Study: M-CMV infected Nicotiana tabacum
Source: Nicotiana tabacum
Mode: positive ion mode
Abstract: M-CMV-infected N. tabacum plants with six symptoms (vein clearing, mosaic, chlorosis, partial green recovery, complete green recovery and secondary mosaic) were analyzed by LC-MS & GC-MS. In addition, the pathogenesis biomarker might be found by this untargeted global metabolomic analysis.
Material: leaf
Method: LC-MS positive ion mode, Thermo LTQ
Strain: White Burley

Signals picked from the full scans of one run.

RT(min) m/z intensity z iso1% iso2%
3.86 345.3 2.7e4 - - -
3.86 361.4 2.2e4 - - -
3.86 406.3 1.8e4 - - -
3.86 360.3 1.7e4 - - -
3.86 320.1 1.7e4 - - -
3.86 382.3 1.6e4 - - -
3.87 319.1 3.2e4 - - -
3.87 148.0 2.1e4 - - -
3.87 393.4 5.1e4 1 28 -
3.87 218.1 4.0e4 - - -
3.87 445.5 2.8e4 - - -
3.87 179.2 2.2e4 - - -
3.87 387.3 1.9e4 - - -
3.87 143.1 1.9e4 - - -
3.87 371.2 1.9e4 - - -
3.87 253.3 1.2e4 - - -
3.87 257.2 1.1e4 - - -
3.88 186.1 4.4e4 - - -
3.88 295.3 3.8e4 - - -
3.88 92.1 2.9e4 - - -
3.88 223.2 2.5e4 - - -
3.88 397.4 1.9e4 - - -
3.88 312.2 1.4e4 - - -
3.88 100.0 1.4e4 - - -
3.88 398.4 1.2e4 - - -
3.89 821.2 3.5e4 1 70 -
3.89 837.8 3.0e4 - - -
3.89 314.3 1.1e4 - - -
3.90 823.2 5.2e4 1 49 16
3.90 389.2 4.9e4 - - -
3.90 390.4 2.9e4 - - -
3.90 313.3 2.8e4 - - -
3.90 511.3 1.4e4 - - -
3.90 579.1 1.3e4 1 31 -
3.90 177.1 1.2e4 - - -
3.90 531.8 1.1e4 - - -
3.90 495.2 2.7e4 - - -
3.90 501.3 2.6e4 1 45 -
3.90 510.3 2.3e4 - - -
3.90 845.6 1.6e4 - - -
3.90 513.3 1.4e4 - - -
3.90 555.4 1.1e4 - - -
3.90 336.3 1.0e4 - - -
3.91 619.9 3.8e4 1 16 -
3.91 451.2 2.6e4 1 43 24
3.91 767.3 2.0e4 - - -
3.92 119.0 2.4e4 - - -
3.92 518.6 1.1e4 - - -
3.93 193.2 2.7e4 - - -
3.93 467.4 2.5e4 - - -
3.93 477.3 1.4e4 - - -
3.94 319.1 4.4e4 - - -
3.94 414.2 2.7e4 1 44 -
3.94 362.3 2.7e4 - - -
3.94 363.2 1.9e4 - - -
3.94 519.4 1.4e4 - - -
3.94 80.2 1.4e4 - - -
3.94 341.3 1.3e4 - - -
3.95 413.5 2.0e4 - - -
3.95 367.3 1.3e4 - - -
3.95 293.3 1.7e4 - - -
3.95 340.2 1.1e4 - - -
3.96 355.3 2.9e4 - - -
3.96 356.3 2.7e4 - - -
3.96 351.3 2.0e4 - - -
3.96 333.2 1.7e4 - - -
3.96 317.2 1.5e4 - - -
3.96 357.3 1.4e4 - - -
3.96 334.2 1.3e4 - - -
3.96 311.1 1.0e4 - - -
3.97 189.1 3.7e4 - - -
3.97 238.2 3.5e4 - - -
3.97 310.2 1.6e4 - - -
3.97 255.2 1.5e4 - - -
3.97 307.2 1.3e4 - - -
3.97 359.3 1.3e4 - - -
3.97 534.4 1.1e4 - - -
3.98 489.4 2.1e4 1 43 -
3.98 837.3 1.1e4 - - -
3.98 218.1 5.4e4 - - -
3.98 213.0 3.3e4 - - -
3.98 219.1 2.3e4 - - -
3.98 285.4 1.3e4 - - -
3.98 581.0 1.1e4 - - -
3.98 521.2 1.1e4 - - -
3.98 461.8 1.1e4 - - -
3.99 321.1 5.6e4 1 22 -
3.99 326.2 5.1e4 1 25 -
3.99 624.4 2.9e4 - - -
3.99 317.6 2.5e4 - - -
3.99 404.2 1.9e4 - - -
3.99 777.4 1.9e4 1 37 16
3.99 294.2 1.7e4 - - -
4.00 604.1 5.1e4 1 59 29
4.00 323.2 2.7e4 - - -
4.00 601.9 2.5e4 - - -
4.00 401.1 1.7e4 - - -
4.00 403.4 1.4e4 - - -
4.00 402.2 1.2e4 - - -
4.00 262.1 1.1e4 - - -
